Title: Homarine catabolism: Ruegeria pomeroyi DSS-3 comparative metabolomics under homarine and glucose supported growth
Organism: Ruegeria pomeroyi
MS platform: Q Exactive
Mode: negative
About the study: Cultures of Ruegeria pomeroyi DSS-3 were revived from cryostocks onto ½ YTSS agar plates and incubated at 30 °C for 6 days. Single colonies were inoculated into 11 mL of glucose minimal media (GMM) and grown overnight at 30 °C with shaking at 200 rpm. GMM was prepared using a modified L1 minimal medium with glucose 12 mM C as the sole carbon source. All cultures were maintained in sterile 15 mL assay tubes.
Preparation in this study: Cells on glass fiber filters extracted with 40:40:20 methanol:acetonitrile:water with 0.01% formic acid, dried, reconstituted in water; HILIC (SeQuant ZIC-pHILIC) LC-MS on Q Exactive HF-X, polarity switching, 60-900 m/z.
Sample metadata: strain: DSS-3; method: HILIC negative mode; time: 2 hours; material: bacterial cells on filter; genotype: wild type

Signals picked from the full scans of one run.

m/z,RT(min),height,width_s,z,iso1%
105.0446,5.50,3.3e5,22,-,-
163.0617,5.50,2.7e5,15,-,-
150.0663,5.50,2.5e5,7,-,-
186.0778,5.50,1.9e5,19,-,-
144.0557,5.50,1.4e5,7,-,-
135.0665,5.50,1.3e5,19,-,-
189.0775,5.50,1.0e5,12,-,-
160.0619,5.50,7.7e4,22,-,-
135.0302,5.50,7.2e4,14,-,-
174.0776,5.50,7.1e4,24,-,-
76.9868,5.50,6.5e4,7,-,-
133.0396,5.50,6.3e4,35,-,-
160.0507,5.50,6.1e4,11,-,-
201.0775,5.50,5.7e4,10,-,-
216.0886,5.50,5.5e4,39,-,-
95.0601,5.50,5.1e4,4,-,-
183.0669,5.50,4.9e4,10,-,-
151.0616,5.50,4.6e4,29,-,-
79.0289,5.50,4.5e4,12,-,-
136.9357,5.50,3.9e4,67,-,-
237.0892,5.50,3.9e4,12,-,-
148.0619,5.50,3.8e4,24,-,-
115.0501,5.50,3.6e4,5,-,-
241.2170,5.51,3.4e4,17,-,-
312.8991,5.53,4.0e4,21,-,-
103.0388,5.55,2.9e5,8,-,-
225.0890,5.55,5.9e4,21,-,-
204.0886,5.55,3.9e4,25,-,-
137.9857,5.55,3.9e4,13,-,-
135.9700,5.55,3.8e4,34,-,-
92.0322,5.55,3.6e4,16,-,-
294.8884,5.55,3.4e4,18,-,-
61.0165,5.58,2.2e5,12,-,-
210.9310,5.58,4.7e4,5,-,-
61.0262,5.58,3.9e4,5,-,-
156.9956,5.59,5.8e4,8,-,-
286.9120,5.61,5.8e4,53,-,-
82.0286,5.63,3.4e5,23,-,-
68.0129,5.63,3.3e5,15,-,-
110.0348,5.63,2.8e5,15,-,-
65.9973,5.63,2.6e5,8,-,-
124.0505,5.63,1.8e5,26,-,-
122.0348,5.63,1.8e5,8,-,-
66.0085,5.63,1.7e5,4,-,-
138.0662,5.63,1.7e5,14,-,-
149.0459,5.63,1.2e5,14,-,-
69.0081,5.63,1.2e5,16,-,-
67.0289,5.63,1.2e5,7,-,-
108.0191,5.63,1.1e5,7,-,-
173.0459,5.63,7.5e4,7,-,-
140.0455,5.63,6.4e4,15,-,-
164.0456,5.63,6.1e4,41,-,-
84.0191,5.63,6.0e4,31,-,-
135.0553,5.63,6.0e4,9,-,-
165.0773,5.63,5.9e4,75,-,-
164.0820,5.63,5.4e4,31,-,-
108.0384,5.63,4.2e4,10,-,-
332.8841,5.63,3.9e4,8,-,-
94.0398,5.63,3.9e4,7,-,-
128.0090,5.63,3.6e4,18,-,-
162.0776,5.64,1.0e5,10,-,-
214.0801,5.64,9.2e4,52,-,-
198.0779,5.64,8.3e4,38,-,-
123.0665,5.64,8.1e4,40,-,-
104.0242,5.64,5.4e4,24,-,-
98.0348,5.64,5.0e4,19,-,-
227.2927,5.64,4.9e4,54,-,-
138.0299,5.64,4.8e4,15,-,-
137.0458,5.64,4.6e4,14,-,-
84.0442,5.64,4.6e4,15,-,-
201.0774,5.64,4.4e4,17,-,-
265.1574,5.64,4.1e4,7,-,-
191.0931,5.64,4.0e4,18,-,-
112.0392,5.64,4.0e4,12,-,-
150.0299,5.64,3.8e4,13,-,-
122.0713,5.64,3.6e4,17,-,-
61.0047,5.67,5.3e4,9,-,-
171.1017,5.67,4.2e4,14,-,-
339.2000,5.69,4.3e4,23,-,-
142.0400,5.69,3.7e4,23,-,-
248.0798,5.72,6.5e4,14,-,-
161.0450,5.73,1.4e5,5,-,-
227.1048,5.73,3.5e4,9,-,-
117.0180,5.75,3.7e4,10,-,-
126.9039,5.75,3.4e4,56,-,-
337.3306,5.77,3.5e4,5,-,-
129.0545,5.77,3.5e4,8,-,-
80.9156,5.78,5.3e4,71,-,-
116.0341,5.78,4.7e4,39,-,-
132.0192,5.81,3.9e4,7,-,-
76.0109,5.83,4.1e4,115,-,-
206.1625,5.83,4.1e4,17,-,-
156.9956,5.83,3.9e4,7,-,-
185.0824,5.85,4.6e4,7,-,-
250.1446,5.85,3.9e4,8,-,-
174.0665,5.85,3.8e4,7,-,-
265.1574,5.86,3.5e4,13,-,-
78.9176,5.89,4.7e4,91,-,-
227.2879,5.92,3.5e4,7,-,-
61.0166,5.95,1.9e5,9,-,-
61.0175,5.95,1.5e5,12,-,-
296.0999,5.95,4.4e4,20,-,-
138.0662,5.97,1.7e5,11,-,-
149.0459,5.97,7.8e4,14,-,-
135.0302,5.97,6.4e4,14,-,-
146.0350,5.97,5.6e4,20,-,-
84.0272,5.97,5.4e4,10,-,-
110.0428,5.97,5.2e4,31,-,-
132.0192,5.97,4.4e4,21,-,-
191.0932,5.97,4.3e4,19,-,-
138.0298,5.97,4.2e4,20,-,-
158.0715,5.97,3.4e4,19,-,-
144.0557,5.98,1.0e5,11,-,-
165.0773,5.98,5.3e4,11,-,-
160.0618,5.98,5.1e4,6,-,-
474.2859,5.98,3.9e4,45,-,-
87.0187,5.98,3.4e4,30,-,-
112.0504,5.98,3.2e4,5,-,-
139.0582,6.00,4.1e5,26,-,-
130.0400,6.00,2.3e5,19,-,-
133.0509,6.00,2.0e5,12,-,-
171.0668,6.00,1.9e5,8,-,-
162.0776,6.00,7.9e4,13,-,-
160.0507,6.00,5.4e4,13,-,-
185.0824,6.00,4.7e4,8,-,-
210.0780,6.00,4.4e4,15,-,-
114.9347,6.00,4.3e4,27,-,-
61.0261,6.00,4.3e4,34,-,-
150.0299,6.00,3.6e4,19,-,-
92.0242,6.02,4.0e5,11,-,-
68.0129,6.02,3.1e5,13,-,-
66.0085,6.02,2.0e5,6,-,-
147.0666,6.02,1.8e5,11,-,-
157.0510,6.02,1.5e5,12,-,-
95.0238,6.02,1.5e5,12,-,-
107.0239,6.02,1.5e5,21,-,-
108.0555,6.02,1.4e5,7,-,-
177.0773,6.02,1.2e5,6,-,-
93.0082,6.02,1.1e5,5,-,-
69.0081,6.02,1.0e5,11,-,-
84.0191,6.02,9.1e4,6,-,-
116.0242,6.02,8.3e4,17,-,-
123.0665,6.02,8.1e4,6,-,-
98.0347,6.02,6.3e4,24,-,-
76.9868,6.02,6.2e4,9,-,-
216.0886,6.02,6.0e4,21,-,-
127.0502,6.02,5.7e4,51,-,-
148.0619,6.02,5.1e4,20,-,-
133.0590,6.02,4.7e4,19,-,-
164.0820,6.02,4.4e4,13,-,-
114.9334,6.02,4.2e4,24,-,-
78.9730,6.03,3.2e4,36,-,-
213.0736,6.06,9.2e4,12,-,-
95.0681,6.06,6.4e4,16,-,-
164.0457,6.06,3.8e4,21,-,-
148.0506,6.08,2.0e5,24,-,-
118.0399,6.08,1.9e5,13,-,-
156.0558,6.08,4.7e4,19,-,-
200.0936,6.08,4.5e4,33,-,-
184.0620,6.08,4.1e4,16,-,-
61.0364,6.08,3.8e4,7,-,-
139.0502,6.08,3.3e4,10,-,-
121.0508,6.09,3.0e5,19,-,-
163.0616,6.09,2.2e5,12,-,-
186.0778,6.09,1.6e5,12,-,-
159.0667,6.09,1.6e5,11,-,-
122.0348,6.09,1.4e5,12,-,-
172.0620,6.09,1.1e5,5,-,-
135.0665,6.09,1.1e5,11,-,-
108.0191,6.09,9.9e4,13,-,-
210.0589,6.09,7.6e4,22,-,-
187.0617,6.09,7.2e4,12,-,-
174.0778,6.09,6.8e4,6,-,-
133.0396,6.09,5.0e4,27,-,-
119.0239,6.09,4.9e4,19,-,-
137.0458,6.09,4.1e4,8,-,-
203.0931,6.09,3.8e4,10,-,-
126.0297,6.09,3.3e4,16,-,-
202.0728,6.11,5.5e4,25,-,-
140.0615,6.11,3.8e4,16,-,-
61.0023,6.12,1.2e5,4,-,-
94.0286,6.12,4.7e4,22,-,-
61.0111,6.14,3.7e4,5,-,-
306.0580,6.19,1.1e5,23,-,-
76.9868,6.19,4.6e4,7,-,-
185.0822,6.19,4.3e4,12,-,-
61.0165,6.20,2.0e5,9,-,-
243.0620,6.20,1.9e5,25,-,-
101.0595,6.22,1.2e5,68,-,-
146.0714,6.22,1.1e5,5,-,-
190.0728,6.22,6.0e4,20,-,-
111.0188,6.23,3.7e5,26,-,-
85.0395,6.23,4.3e4,22,-,-
279.0389,6.27,4.8e4,26,-,-
381.0063,6.28,4.9e4,18,-,-
157.0112,6.31,3.7e4,15,-,-
250.1449,6.31,3.7e4,10,-,-
210.9311,6.31,3.5e4,6,-,-
194.9393,6.38,1.8e5,104,-,-
411.0897,6.38,3.9e4,62,-,-
